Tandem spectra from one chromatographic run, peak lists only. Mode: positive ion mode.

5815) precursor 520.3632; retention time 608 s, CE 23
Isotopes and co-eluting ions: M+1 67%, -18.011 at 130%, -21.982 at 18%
202.0779 100 / 179.1079 34 / 300.0613 33 / 78.0941 33 / 452.1344 31 / 216.0613 29 / 76.9886 25

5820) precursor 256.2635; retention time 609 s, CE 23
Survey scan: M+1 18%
256.2633 100

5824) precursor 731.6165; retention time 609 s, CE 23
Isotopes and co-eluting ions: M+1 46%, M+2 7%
731.6155 100 / 202.0781 4 / 184.0735 3 / 573.4493 1 / 441.3968 1 / 174.0724 1 / 222.7803 1

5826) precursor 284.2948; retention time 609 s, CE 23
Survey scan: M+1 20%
284.2946 100 / 202.0778 1

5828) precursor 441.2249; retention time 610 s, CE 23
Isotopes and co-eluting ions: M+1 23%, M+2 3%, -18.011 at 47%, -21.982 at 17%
441.2244 100 / 202.0771 4 / 357.8512 1 / 119.9748 1 / 248.8803 1 / 73.0935 1 / 105.9336 1 / 50.8988 1 / 52.9273 1

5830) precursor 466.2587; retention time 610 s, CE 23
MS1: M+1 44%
202.0772 100 / 171.1575 19 / 64.9113 18 / 245.7389 18 / 417.3694 17 / 54.9557 16

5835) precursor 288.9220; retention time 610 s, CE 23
202.0771 100 / 220.9344 41 / 90.9767 28 / 130.1600 22 / 139.8734 19

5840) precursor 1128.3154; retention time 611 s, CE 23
355.0699 100 / 429.0887 70 / 221.0841 37 / 299.0617 36 / 239.0951 33 / 359.0284 28 / 415.0371 21 / 295.1038 18 / 225.0435 15 / 202.0782 14 / 149.0452 12 / 341.0178 11 / 281.0516 10 / 503.1072 9 / 355.0958 6 / 429.1238 5 / 489.0576 5 / 430.0901 5 / 369.1237 4 / 433.0472 4 / 1057.4390 4

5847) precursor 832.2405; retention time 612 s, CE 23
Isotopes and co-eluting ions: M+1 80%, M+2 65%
355.0700 100 / 184.0733 50 / 202.0782 25 / 299.0623 24 / 429.0885 16 / 415.0356 14 / 281.0517 13 / 239.0949 13 / 221.0847 12 / 359.0302 9 / 503.1058 9 / 390.1325 7 / 350.2332 6 / 325.1027 6 / 199.8020 6 / 407.0595 6 / 508.5225 6

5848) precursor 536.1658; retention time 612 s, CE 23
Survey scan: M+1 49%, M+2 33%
202.0779 100 / 299.0610 80 / 415.0364 69 / 281.0519 31 / 388.9958 30 / 203.0811 27 / 233.1578 27 / 336.7238 24

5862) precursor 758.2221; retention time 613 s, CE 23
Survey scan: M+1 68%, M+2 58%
299.0617 100 / 429.0887 66 / 503.1076 53 / 415.0370 46 / 184.0733 38 / 359.0284 35 / 355.0698 35 / 281.0516 28 / 239.0953 23 / 221.0843 18 / 202.0780 14 / 167.0557 11 / 341.0188 11 / 225.0432 11 / 758.2253 10 / 149.0451 8 / 295.1037 7 / 369.1234 5 / 504.1082 5

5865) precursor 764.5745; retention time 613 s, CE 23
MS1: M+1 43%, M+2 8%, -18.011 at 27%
102.1277 100 / 663.4542 16 / 202.0778 16 / 184.0737 15 / 607.3925 8

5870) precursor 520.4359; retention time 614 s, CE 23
202.0778 100 / 299.0629 29 / 481.7909 26 / 428.7259 26 / 496.9163 25 / 513.6249 25 / 98.9585 24 / 67.9276 23 / 287.8423 22

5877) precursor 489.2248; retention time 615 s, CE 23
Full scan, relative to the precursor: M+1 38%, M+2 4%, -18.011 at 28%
489.2253 100 / 202.0782 8 / 433.2516 4 / 268.7396 2 / 455.7426 2 / 377.1877 2 / 63.9305 2 / 176.0684 1

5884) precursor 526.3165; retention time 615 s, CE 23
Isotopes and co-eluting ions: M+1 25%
202.0779 100 / 327.2015 37 / 441.2231 26 / 411.4978 22 / 367.9296 20 / 523.5917 19 / 316.3913 19 / 89.0592 19

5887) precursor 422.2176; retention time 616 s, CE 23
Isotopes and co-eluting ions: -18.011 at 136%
202.0775 100 / 54.9430 28 / 64.0109 27 / 106.9867 27 / 197.2520 26 / 138.1561 26 / 195.2092 26

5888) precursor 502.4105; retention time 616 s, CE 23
202.0778 100 / 299.0618 35 / 415.0358 32 / 281.0509 29 / 472.0040 22 / 149.0450 22 / 324.3142 20 / 75.8941 20 / 438.1596 19 / 80.8891 18 / 416.1733 18 / 132.9501 17 / 313.9074 17 / 82.0046 16

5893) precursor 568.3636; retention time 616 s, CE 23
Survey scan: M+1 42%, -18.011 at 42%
202.0778 100 / 199.0959 20 / 191.9941 19 / 316.1703 19 / 543.2150 19 / 103.1072 18 / 565.7436 17

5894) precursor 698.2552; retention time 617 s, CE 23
509.4561 100 / 102.1275 83 / 537.4892 70 / 202.0777 67 / 453.3950 57 / 221.0845 50 / 481.4249 48 / 397.3312 43 / 369.1232 41 / 425.3638 38 / 295.1026 27 / 239.0941 27 / 225.0433 23 / 149.0451 22 / 521.1918 20 / 234.9484 17 / 650.2227 17 / 395.0370 17 / 362.3404 17 / 206.9791 16

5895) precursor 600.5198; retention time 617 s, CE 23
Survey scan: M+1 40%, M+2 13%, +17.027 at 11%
202.0778 100 / 85.0977 26 / 350.9172 25 / 74.0067 25 / 597.0976 24 / 133.0855 22 / 552.6912 22 / 228.0655 21 / 300.0066 21 / 337.3966 21 / 79.0968 21 / 227.2424 20 / 78.0921 20

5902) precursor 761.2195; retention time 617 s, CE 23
184.0733 100 / 202.0780 9 / 299.0619 8 / 301.0588 6 / 300.0638 4 / 505.1052 4 / 430.0904 4

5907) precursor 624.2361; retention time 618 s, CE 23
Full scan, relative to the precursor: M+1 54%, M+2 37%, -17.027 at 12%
202.0774 100 / 295.1028 38 / 239.0947 29 / 465.4758 24 / 274.0831 22 / 362.2215 21 / 484.1820 20 / 346.9048 18

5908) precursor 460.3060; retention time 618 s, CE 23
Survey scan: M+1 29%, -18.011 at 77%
202.0778 100 / 187.9516 25 / 84.9947 25 / 90.9768 24 / 138.0773 24 / 397.7555 23 / 333.1337 23 / 410.3495 21 / 66.9140 20

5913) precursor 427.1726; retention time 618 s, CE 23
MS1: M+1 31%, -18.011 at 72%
427.1721 100 / 202.0778 14 / 197.7957 3 / 54.9974 3 / 203.9462 3 / 395.7367 3 / 65.9577 3 / 63.9022 2

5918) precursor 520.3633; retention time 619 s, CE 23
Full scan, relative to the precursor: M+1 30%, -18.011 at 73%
202.0775 100 / 269.0080 27 / 264.2702 25 / 208.9904 23 / 358.2433 23 / 236.1221 21 / 246.0153 20

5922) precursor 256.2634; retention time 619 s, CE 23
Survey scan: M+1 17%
256.2633 100

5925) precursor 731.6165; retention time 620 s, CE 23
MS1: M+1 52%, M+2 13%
731.6158 100 / 202.0777 2 / 184.0733 2 / 140.9149 1 / 666.1608 1 / 530.1023 1 / 218.0294 1 / 328.3622 1

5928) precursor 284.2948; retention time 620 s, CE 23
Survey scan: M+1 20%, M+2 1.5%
284.2945 100 / 202.0770 1

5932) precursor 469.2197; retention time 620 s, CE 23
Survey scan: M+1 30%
469.2193 100 / 202.0775 26 / 278.1916 5

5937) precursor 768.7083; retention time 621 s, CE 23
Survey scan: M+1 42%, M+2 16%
202.0782 100 / 184.0738 93 / 88.1121 49 / 343.8472 39 / 404.9607 36 / 633.6064 36 / 232.7412 33 / 220.1435 28

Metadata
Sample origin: Homo sapiens
Mass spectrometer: Thermo Orbitrap Exploris 240
Time: 24 hours post infection
Material: cultured fibroblast cells
Strain: HFF-hTERT fibroblasts
Treatment: HCMV infection (TB40/E-GFP)
This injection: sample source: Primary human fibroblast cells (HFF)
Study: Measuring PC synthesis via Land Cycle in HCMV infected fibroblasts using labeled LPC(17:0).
